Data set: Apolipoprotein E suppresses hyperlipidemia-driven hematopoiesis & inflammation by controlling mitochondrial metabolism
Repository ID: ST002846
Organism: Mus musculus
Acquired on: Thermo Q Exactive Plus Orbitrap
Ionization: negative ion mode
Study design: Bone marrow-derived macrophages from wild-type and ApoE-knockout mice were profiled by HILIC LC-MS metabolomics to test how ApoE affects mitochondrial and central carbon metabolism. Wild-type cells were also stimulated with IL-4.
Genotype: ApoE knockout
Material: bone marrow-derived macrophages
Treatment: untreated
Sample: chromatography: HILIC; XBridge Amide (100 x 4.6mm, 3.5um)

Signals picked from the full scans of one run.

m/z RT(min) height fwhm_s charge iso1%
199.970 7.60 1.2e5 35 - -
838.015 7.60 1.1e5 33 1 53
353.988 7.60 1.1e5 33 - -
426.989 7.60 1.0e5 29 - -
437.487 7.60 8.9e4 21 - -
384.483 7.60 8.6e4 29 - -
445.988 7.60 8.1e4 21 - -
444.656 7.60 8.0e4 22 - -
425.657 7.60 6.5e4 21 - -
658.003 7.60 5.8e4 28 - -
479.992 7.60 5.8e4 17 - -
837.515 7.60 4.9e4 15 - -
492.487 7.60 4.5e4 22 - -
640.335 7.60 4.4e4 33 - -
835.349 7.60 4.4e4 28 - -
767.341 7.60 4.3e4 15 - -
731.338 7.60 3.9e4 19 - -
543.492 7.60 3.9e4 21 - -
657.337 7.60 3.6e4 33 - -
643.663 7.60 3.4e4 14 - -
661.331 7.60 3.4e4 24 - -
328.485 7.63 3.0e5 36 - -
123.949 7.63 2.8e5 36 - -
499.656 7.63 2.1e5 28 - -
128.030 7.63 2.1e5 12 - -
464.987 7.63 1.7e5 35 1 35
357.982 7.63 1.6e5 36 - -
463.988 7.63 1.4e5 28 - -
427.655 7.63 1.3e5 24 - -
490.490 7.63 1.2e5 24 - -
552.659 7.63 1.2e5 21 - -
358.980 7.63 1.2e5 28 - -
407.990 7.63 1.2e5 31 - -
411.984 7.63 1.1e5 15 - -
500.988 7.63 9.7e4 33 - -
488.493 7.63 9.1e4 31 - -
426.323 7.63 8.7e4 22 - -
381.488 7.63 8.5e4 33 - -
553.325 7.63 8.1e4 22 - -
435.489 7.63 8.0e4 26 - -
659.334 7.63 7.2e4 17 - -
641.665 7.63 7.2e4 12 - -
481.989 7.63 7.0e4 22 - -
491.488 7.63 6.8e4 35 - -
443.991 7.63 6.3e4 24 - -
839.346 7.63 6.0e4 29 - -
518.655 7.63 5.9e4 14 3 57
429.651 7.63 5.0e4 12 - -
487.494 7.63 4.5e4 24 - -
587.996 7.63 4.5e4 15 - -
493.485 7.63 4.3e4 19 - -
152.036 7.63 3.9e4 14 - -
275.481 7.63 3.7e4 24 - -
785.674 7.63 3.5e4 19 - -
144.970 7.66 4.1e5 38 - -
355.985 7.66 3.1e5 31 - -
125.947 7.66 3.0e5 38 - -
330.482 7.66 2.9e5 36 - -
356.983 7.66 2.8e5 36 - -
462.990 7.66 2.6e5 29 - -
133.052 7.66 2.3e5 15 - -
248.979 7.66 2.1e5 36 - -
108.920 7.66 1.8e5 40 - -
303.980 7.66 1.8e5 36 - -
497.659 7.66 1.6e5 35 - -
515.993 7.66 1.5e5 26 - -
250.976 7.66 1.5e5 31 - -
517.324 7.66 1.4e5 9 - -
696.003 7.66 1.3e5 24 - -
460.993 7.66 1.3e5 33 - -
461.991 7.66 1.3e5 22 - -
408.988 7.66 1.2e5 35 - -
489.491 7.66 1.1e5 28 - -
428.320 7.66 1.0e5 19 - -
516.658 7.66 1.0e5 21 - -
551.327 7.66 9.5e4 19 - -
302.981 7.66 7.7e4 15 - -
553.992 7.66 7.7e4 15 - -
481.323 7.66 7.5e4 19 - -
692.675 7.66 7.4e4 24 - -
97.965 7.66 7.1e4 12 - -
514.994 7.66 6.9e4 7 3 90
385.482 7.66 6.7e4 19 - -
305.977 7.66 6.6e4 35 - -
150.023 7.66 6.4e4 12 - -
480.658 7.66 6.3e4 26 - -
677.004 7.66 6.1e4 17 - -
730.007 7.66 5.8e4 21 - -
128.019 7.66 5.0e4 10 - -
658.669 7.66 5.0e4 31 - -
447.318 7.66 4.9e4 28 - -
698.000 7.66 4.9e4 33 - -
252.973 7.66 4.7e4 35 - -
606.328 7.66 4.7e4 19 - -
159.887 7.66 4.5e4 7 - -
127.884 7.66 4.4e4 12 - -
439.484 7.66 3.9e4 21 - -
479.326 7.66 3.7e4 31 - -
406.991 7.66 3.7e4 15 - -
62.039 7.66 3.6e4 10 - -
74.940 7.69 7.4e5 24 - -
166.009 7.69 6.1e5 17 - -
133.014 7.69 1.6e5 14 - -
63.993 7.69 1.4e5 20 - -
127.996 7.69 1.2e5 35 - -
91.967 7.69 1.1e5 38 - -
99.009 7.69 1.0e5 52 - -
551.993 7.69 9.3e4 22 - -
132.038 7.69 8.7e4 10 - -
836.683 7.69 6.3e4 26 3 89
463.655 7.69 5.2e4 28 - -
677.670 7.69 3.8e4 33 - -
784.343 7.69 3.7e4 35 - -
128.040 7.72 3.2e5 22 - -
128.039 7.72 2.9e5 14 - -
61.989 7.72 1.9e5 5 - -
110.986 7.72 1.8e5 15 - -
128.074 7.72 1.3e5 15 - -
128.042 7.72 1.1e5 15 - -
62.985 7.72 6.5e4 15 - -
112.999 7.72 5.4e4 21 - -
136.863 7.74 6.5e5 25 - -
112.986 7.74 3.4e5 56 - -
234.931 7.74 2.8e5 8 - -
197.958 7.74 2.7e5 7 - -
115.004 7.74 1.6e5 17 - -
98.984 7.74 1.5e5 20 - -
103.004 7.74 1.5e5 22 - -
148.864 7.74 1.4e5 12 - -
356.916 7.74 1.3e5 5 - -
138.860 7.74 1.1e5 19 - -
152.012 7.74 8.1e4 12 - -
132.013 7.77 1.1e6 8 - -
189.077 7.77 1.1e6 8 - -
175.061 7.77 1.0e6 32 - -
330.919 7.77 9.6e5 8 - -
128.892 7.77 9.5e5 8 - -
192.998 7.77 9.0e5 7 - -
273.134 7.77 9.0e5 7 - -
229.108 7.77 8.9e5 8 - -
166.835 7.77 8.9e5 7 - -
211.009 7.77 8.7e5 5 - -
203.093 7.77 8.6e5 8 - -
369.069 7.77 8.5e5 7 - -
177.077 7.77 8.4e5 7 - -
250.982 7.77 8.4e5 5 - -
164.035 7.77 7.5e5 5 - -
271.155 7.77 7.2e5 8 - -
215.033 7.77 7.2e5 8 - -
171.066 7.77 6.6e5 17 - -
229.145 7.77 6.5e5 8 - -
173.046 7.77 6.0e5 7 - -
254.939 7.77 5.9e5 10 - -
173.968 7.77 5.7e5 7 - -
211.098 7.77 5.3e5 8 - -
146.046 7.77 5.2e5 17 - -
73.030 7.77 5.2e5 73 - -
333.092 7.77 5.2e5 7 - -
191.093 7.77 5.2e5 7 - -
145.087 7.77 5.2e5 22 - -
217.108 7.77 5.0e5 7 - -
209.934 7.77 4.9e5 7 - -
289.102 7.77 4.9e5 7 - -
96.922 7.77 4.8e5 10 - -
278.975 7.77 4.7e5 7 - -
166.064 7.77 4.7e5 8 - -
219.088 7.77 4.6e5 7 - -
259.155 7.77 4.4e5 8 - -
231.046 7.77 4.3e5 7 - -
137.987 7.77 4.1e5 7 - -
207.066 7.77 4.1e5 8 - -
251.945 7.77 4.0e5 7 - -
245.140 7.77 3.9e5 8 - -
144.870 7.77 3.8e5 10 - -
146.867 7.77 3.8e5 12 - -
312.909 7.77 3.7e5 7 - -
188.056 7.77 3.5e5 7 - -
332.916 7.77 3.5e5 7 - -
132.886 7.77 3.5e5 8 - -
175.098 7.77 3.4e5 8 - -
202.072 7.77 3.4e5 7 - -
216.981 7.77 3.4e5 5 - -
253.942 7.77 3.1e5 5 - -
252.979 7.77 3.1e5 10 - -
128.031 7.77 3.1e5 19 - -
168.832 7.77 3.1e5 7 - -
371.066 7.77 3.0e5 5 - -
159.947 7.77 3.0e5 5 - -
145.062 7.77 2.9e5 19 - -
98.025 7.77 2.8e5 45 - -
189.113 7.77 2.6e5 8 - -
188.093 7.77 2.4e5 10 - -
289.129 7.77 2.3e5 20 - -
329.923 7.77 2.2e5 10 - -
283.119 7.77 2.2e5 10 - -
154.934 7.77 2.1e5 17 - -
278.055 7.77 2.1e5 7 - -
197.022 7.77 2.1e5 10 - -
255.124 7.77 1.9e5 10 - -
233.103 7.77 1.8e5 12 - -
131.957 7.77 1.6e5 25 - -
174.041 7.77 1.6e5 7 - -
174.077 7.77 1.5e5 8 - -
128.010 7.77 1.5e5 25 - -
192.067 7.77 1.4e5 17 - -
158.046 7.77 1.4e5 13 - -
319.241 7.77 1.3e5 17 - -
253.145 7.77 1.2e5 22 - -
197.082 7.77 1.2e5 10 - -
100.040 7.77 8.0e4 10 - -
128.088 7.77 7.6e4 19 - -
158.082 7.80 1.1e6 22 - -
241.031 7.80 1.0e6 56 - -
175.001 7.80 9.6e5 37 - -
142.051 7.80 9.2e5 44 - -
270.975 7.80 9.0e5 7 - -
259.119 7.80 8.9e5 8 - -
321.081 7.80 8.7e5 8 - -
279.004 7.80 8.5e5 8 - -
177.041 7.80 8.3e5 10 - -
245.103 7.80 7.6e5 7 - -
187.061 7.80 7.1e5 12 - -
159.030 7.80 7.1e5 7 - -
217.072 7.80 6.9e5 7 - -
201.058 7.80 6.6e5 10 - -
235.061 7.80 6.4e5 7 - -
315.125 7.80 6.1e5 10 - -
161.082 7.80 6.1e5 8 - -
114.025 7.80 5.6e5 12 - -
231.087 7.80 5.4e5 18 - -
129.092 7.80 5.2e5 7 - -
257.103 7.80 5.2e5 7 - -
243.124 7.80 5.1e5 8 - -
314.983 7.80 4.8e5 7 - -
131.071 7.80 4.6e5 50 - -
253.103 7.80 4.3e5 7 - -
225.044 7.80 4.2e5 7 - -
211.028 7.80 4.2e5 7 - -
243.027 7.80 4.0e5 8 - -
149.046 7.80 4.0e5 10 - -
129.019 7.80 4.0e5 27 - -
143.035 7.80 3.9e5 25 - -
112.896 7.80 3.9e5 13 - -
102.020 7.80 3.9e5 23 - -
271.119 7.80 3.7e5 8 - -
198.980 7.80 3.6e5 7 - -
159.103 7.80 3.4e5 40 - -
199.098 7.80 3.4e5 8 - -
227.129 7.80 3.2e5 8 - -
229.072 7.80 3.2e5 10 - -
205.072 7.80 3.2e5 8 - -
231.124 7.80 3.1e5 8 - -
205.108 7.80 3.1e5 10 - -
85.005 7.80 2.9e5 35 - -
172.098 7.80 2.9e5 13 - -
267.054 7.80 2.8e5 7 - -
237.005 7.80 2.8e5 7 - -
213.005 7.80 2.7e5 8 - -
185.022 7.80 2.6e5 8 - -
244.100 7.80 2.6e5 7 - -
287.114 7.80 2.6e5 13 - -
213.113 7.80 2.5e5 8 - -
207.088 7.80 2.5e5 7 - -
227.093 7.80 2.5e5 7 - -
146.082 7.80 2.4e5 7 - -
156.067 7.80 2.3e5 27 - -
190.072 7.80 2.3e5 7 - -
229.135 7.80 2.3e5 12 - -
241.108 7.80 2.3e5 7 - -
301.129 7.80 2.2e5 7 - -
144.030 7.80 2.2e5 17 - -
303.145 7.80 2.1e5 8 - -
224.010 7.80 2.1e5 12 - -
160.936 7.80 2.1e5 12 - -
156.043 7.80 2.0e5 8 - -
186.077 7.80 1.9e5 12 - -
137.025 7.80 1.9e5 39 - -
213.077 7.80 1.9e5 8 - -
444.101 7.80 1.9e5 10 - -
371.105 7.80 1.9e5 7 - -
169.087 7.80 1.7e5 10 - -
273.098 7.80 1.6e5 10 - -
235.073 7.80 1.6e5 7 - -
261.098 7.80 1.5e5 15 - -
226.007 7.80 1.5e5 8 - -
199.134 7.80 1.5e5 44 - -
315.145 7.80 1.5e5 13 - -
285.134 7.80 1.4e5 15 - -
101.061 7.80 1.4e5 17 - -
150.887 7.80 1.4e5 13 - -
217.035 7.80 1.4e5 7 - -
163.040 7.80 1.4e5 20 - -
300.040 7.80 1.3e5 7 - -
118.051 7.80 1.3e5 56 - -
126.031 7.80 1.2e5 44 - -
209.059 7.80 1.2e5 13 - -
141.092 7.80 1.0e5 8 - -
239.129 7.80 9.6e4 10 - -
127.077 7.80 9.5e4 8 - -
138.020 7.80 8.3e4 42 - -
89.047 7.83 6.6e5 15 - -
92.035 7.83 6.1e5 13 - -
115.076 7.83 4.6e5 8 - -
243.062 7.83 2.6e5 13 - -
152.937 7.83 2.4e5 18 - -
119.947 7.83 1.8e5 22 - -
141.056 7.83 1.8e5 8 - -
184.832 7.83 1.4e5 10 - -
110.025 7.83 1.1e5 39 - -
128.072 7.83 1.1e5 28 - -
113.061 7.83 8.8e4 34 - -
166.028 7.83 8.3e4 20 - -
223.061 7.85 7.6e5 7 - -
162.957 7.85 7.0e5 8 - -
179.056 7.85 5.3e5 8 - -
148.980 7.85 4.0e5 10 - -
187.053 7.85 3.5e5 7 - -
168.914 7.85 2.9e5 18 - -
131.084 7.85 1.7e5 13 - -
122.025 7.85 1.6e5 54 - -
112.041 7.85 1.4e5 57 - -
114.921 7.85 8.4e4 19 - -
171.027 7.88 9.0e5 10 - -
89.048 7.88 8.3e5 8 - -
201.077 7.88 8.2e5 12 - -
88.994 7.88 5.6e5 10 - -
89.021 7.88 5.3e5 15 - -
187.002 7.88 4.8e5 8 - -
247.014 7.88 3.5e5 8 - -
89.020 7.88 3.3e5 8 - -
88.852 7.88 3.2e5 7 - -
157.087 7.88 3.0e5 69 - -
99.045 7.88 2.7e5 12 - -
222.969 7.88 2.7e5 7 - -
185.118 7.88 2.5e5 56 - -
164.954 7.88 2.3e5 7 - -
133.031 7.88 2.1e5 8 - -
201.038 7.88 2.0e5 8 - -
130.059 7.88 1.6e5 22 - -
160.908 7.88 1.3e5 51 - -
213.150 7.88 1.2e5 40 - -
204.020 7.88 1.2e5 8 - -
130.128 7.88 1.2e5 10 - -
225.054 7.88 9.7e4 13 - -
132.900 7.91 9.5e5 29 - -
164.072 7.91 7.3e5 69 1 20
165.013 7.91 6.4e5 10 - -
243.968 7.91 6.4e5 7 - -
216.088 7.91 6.0e5 10 - -
173.118 7.91 5.6e5 50 - -
89.112 7.91 5.3e5 12 - -
184.073 7.91 5.2e5 10 - -
88.937 7.91 4.8e5 12 - -
158.910 7.91 4.1e5 47 - -
89.034 7.91 3.9e5 10 - -
89.014 7.91 3.2e5 12 - -
252.064 7.91 2.9e5 8 - -
231.036 7.91 2.7e5 10 - -
212.091 7.91 2.7e5 10 - -
231.068 7.91 2.5e5 5 - -
157.062 7.91 2.2e5 18 - -
127.040 7.91 2.1e5 23 - -
134.047 7.91 2.1e5 91 - -
170.911 7.91 2.1e5 18 - -
147.030 7.91 2.0e5 20 - -
187.134 7.91 1.9e5 49 - -
206.992 7.91 1.5e5 8 - -
199.038 7.91 1.2e5 15 - -
168.858 7.91 1.2e5 17 - -
149.995 7.91 1.0e5 54 - -
258.958 7.91 1.0e5 7 - -
215.165 7.91 1.0e5 27 - -
331.062 7.91 8.3e4 12 - -
156.912 7.94 8.4e5 76 - -
192.959 7.94 7.4e5 19 - -
80.975 7.94 7.2e5 10 - -
117.056 7.94 5.8e5 32 - -
201.802 7.94 5.0e5 17 - -
105.019 7.94 5.0e5 22 - -
82.972 7.94 2.8e5 20 - -
130.093 7.94 2.6e5 12 - -
193.816 7.94 2.5e5 17 - -
343.089 7.94 2.3e5 8 - -
87.045 7.94 2.0e5 8 - -
228.064 7.94 1.9e5 15 - -
102.957 7.94 1.8e5 7 - -
218.893 7.94 1.7e5 8 - -
226.011 7.94 1.7e5 7 - -
77.040 7.94 1.6e5 8 - -
138.890 7.94 1.5e5 17 - -
134.889 7.94 1.5e5 15 - -
130.094 7.94 1.2e5 7 - -
127.015 7.94 1.2e5 44 - -
118.931 7.94 1.2e5 7 - -
271.082 7.94 1.1e5 13 - -
166.861 7.94 9.8e4 12 - -
160.842 7.97 1.1e6 23 - -
127.001 7.97 1.0e6 10 - -
162.839 7.97 9.9e5 17 - -
142.975 7.97 4.3e5 10 - -
